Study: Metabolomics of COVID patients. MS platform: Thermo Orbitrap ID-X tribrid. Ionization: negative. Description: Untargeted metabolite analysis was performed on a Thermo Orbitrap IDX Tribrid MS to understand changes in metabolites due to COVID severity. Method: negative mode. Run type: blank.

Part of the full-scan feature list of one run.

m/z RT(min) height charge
289.123 14.10 1.9e4 -
319.011 14.10 1.8e4 -
330.995 14.10 1.8e4 -
379.148 14.10 1.5e4 -
189.917 14.10 1.4e4 -
244.902 14.10 1.4e4 -
392.887 14.11 2.0e4 -
244.999 14.11 1.9e4 -
250.982 14.11 1.7e4 -
522.990 14.11 1.7e4 -
117.017 14.11 1.6e4 -
289.005 14.11 1.5e4 -
132.988 14.11 1.5e4 -
411.017 14.11 1.4e4 -
374.998 14.12 2.1e4 -
351.037 14.12 1.8e4 -
475.010 14.12 1.5e4 -
324.984 14.12 1.5e4 -
232.909 14.12 1.4e4 -
346.986 14.12 2.2e4 -
528.859 14.12 1.8e4 -
452.988 14.12 1.8e4 -
277.138 14.12 1.6e4 -
294.176 14.12 1.5e4 -
184.912 14.12 1.5e4 -
339.000 14.13 2.1e4 -
217.103 14.13 1.6e4 -
103.038 14.13 1.5e4 -
236.994 14.13 1.5e4 -
236.974 14.14 2.8e4 -
301.005 14.14 1.9e4 -
335.026 14.14 1.8e4 -
336.934 14.14 1.6e4 -
481.019 14.14 1.5e4 -
274.989 14.14 1.5e4 -
470.998 14.14 1.9e4 -
271.113 14.14 1.9e4 -
463.029 14.14 1.8e4 -
426.899 14.14 1.7e4 -
207.000 14.14 1.5e4 -
318.995 14.15 1.8e4 -
569.011 14.15 1.6e4 -
262.988 14.16 1.8e4 -
321.010 14.16 1.6e4 -
353.192 14.16 1.6e4 -
173.042 14.16 1.5e4 -
143.068 14.16 1.4e4 -
314.917 14.16 1.3e4 -
174.948 14.16 2.5e4 -
357.007 14.16 1.4e4 -
260.990 14.17 2.0e4 -
198.978 14.17 1.9e4 -
232.909 14.19 1.6e4 -
275.144 14.19 1.4e4 -
372.982 14.20 2.1e4 -
418.885 14.21 4.9e4 -
486.871 14.23 5.0e4 -
261.126 14.24 3.3e4 -
96.958 14.24 1.8e4 -
288.930 14.25 4.3e5 -
346.894 14.25 6.5e4 -
307.130 14.25 5.5e4 -
130.944 14.25 1.5e4 -
290.927 14.26 6.1e4 -
626.251 14.26 4.5e4 -
244.942 14.27 2.7e4 -
669.255 14.27 1.5e4 -
674.791 14.27 1.5e4 -
256.979 14.27 1.4e4 -
373.896 14.27 5.2e4 -
544.836 14.27 4.8e4 -
554.857 14.27 3.0e4 -
606.805 14.27 2.6e4 -
144.989 14.27 1.4e4 -
498.838 14.27 1.4e4 -
414.880 14.28 1.1e5 -
612.822 14.28 3.2e4 -
564.818 14.28 2.5e4 -
339.000 14.28 1.4e4 -
570.835 14.29 1.7e5 1
482.866 14.29 6.4e4 -
512.858 14.29 1.5e4 -
502.848 14.29 2.8e5 -
308.900 14.29 1.2e5 -
278.908 14.29 1.0e5 -
476.850 14.29 7.1e4 -
376.886 14.29 3.3e4 -
632.804 14.29 3.3e4 -
435.866 14.29 2.5e4 -
452.988 14.29 1.5e4 -
315.020 14.29 1.4e4 -
440.879 14.30 7.7e5 1
310.924 14.30 5.4e5 -
146.958 14.30 2.1e5 -
408.864 14.30 5.0e4 -
246.931 14.30 3.5e4 -
509.869 14.30 2.8e4 -
160.973 14.31 3.5e5 -
133.015 14.31 1.2e5 -
638.821 14.31 5.5e4 -
362.999 14.31 1.5e4 -
372.893 14.31 7.9e5 -
434.862 14.31 2.9e5 -
119.000 14.31 1.4e5 -
576.851 14.31 8.2e4 -
503.852 14.31 2.9e4 1
104.985 14.31 2.6e4 -
438.855 14.31 2.4e4 -
396.868 14.31 2.2e4 -
130.963 14.31 1.6e4 -
178.945 14.32 9.9e4 -
444.872 14.32 3.2e4 -
374.889 14.32 1.5e4 -
378.910 14.33 4.3e5 -
146.920 14.33 4.2e5 -
508.865 14.33 2.8e5 -
146.994 14.33 2.5e5 -
306.903 14.33 4.8e4 -
304.897 14.33 2.0e4 -
339.000 14.33 1.9e4 -
410.998 14.33 1.6e4 -
401.014 14.33 1.4e4 -
132.979 14.34 1.2e5 -
176.956 14.34 5.0e4 -
306.995 14.34 1.5e4 -
447.899 14.34 1.5e4 -
560.808 14.34 1.4e4 -
174.948 14.34 3.3e4 -
376.995 14.34 1.4e4 -
311.927 14.35 3.4e4 -
592.824 14.35 1.5e4 -
130.944 14.35 1.4e4 -
485.013 14.35 1.4e4 -
194.920 14.36 2.5e5 -
262.906 14.36 4.5e4 -
588.807 14.36 4.1e4 -
193.928 14.36 2.4e4 -
380.914 14.36 2.0e4 -
464.868 14.36 1.8e4 -
520.821 14.36 6.5e4 -
396.882 14.36 5.5e4 -
104.927 14.36 5.5e4 -
522.816 14.36 2.7e4 -
435.017 14.36 1.7e4 -
386.870 14.36 1.4e4 -
146.920 14.37 5.5e5 1
174.957 14.37 3.9e4 -
340.852 14.37 2.9e4 -
262.989 14.37 2.0e4 -
419.004 14.37 1.7e4 -
392.861 14.38 5.7e4 -
460.847 14.38 4.2e4 -
526.838 14.38 3.5e4 -
326.873 14.38 3.2e4 -
150.931 14.38 3.0e4 -
150.913 14.38 2.5e4 -
398.878 14.38 2.1e4 -
590.802 14.38 1.9e4 -
323.883 14.38 1.8e4 -
90.932 14.38 1.7e4 -
290.981 14.38 1.6e4 -
340.977 14.38 1.5e4 -
234.882 14.38 1.5e4 -
374.998 14.38 1.5e4 -
301.005 14.38 1.5e4 -
324.875 14.39 1.1e5 -
159.943 14.39 4.8e4 -
232.886 14.39 4.0e4 -
258.975 14.39 1.8e4 -
232.909 14.39 1.7e4 -
208.980 14.39 1.6e4 -
499.009 14.39 1.5e4 -
118.964 14.39 1.5e4 -
243.118 14.39 1.4e4 -
130.937 14.39 2.5e4 -
398.998 14.39 1.6e4 -
205.005 14.39 1.6e4 -
131.949 14.39 1.6e4 -
343.011 14.39 1.5e4 -
148.915 14.40 2.0e5 -
148.936 14.40 6.3e4 -
318.995 14.40 1.9e4 -
382.986 14.40 1.7e4 -
374.897 14.40 1.7e4 -
395.005 14.40 1.7e4 -
220.999 14.40 1.6e4 -
359.005 14.40 1.5e4 -
250.982 14.40 1.4e4 -
397.022 14.40 1.4e4 -
192.924 14.41 6.7e5 -
102.931 14.41 1.6e5 -
260.910 14.41 1.1e5 -
187.938 14.41 6.9e4 -
328.896 14.41 6.4e4 -
196.917 14.41 3.9e4 -
330.892 14.41 2.7e4 -
224.990 14.41 2.5e4 -
222.894 14.41 2.3e4 -
277.004 14.41 1.7e4 -
278.869 14.41 1.7e4 -
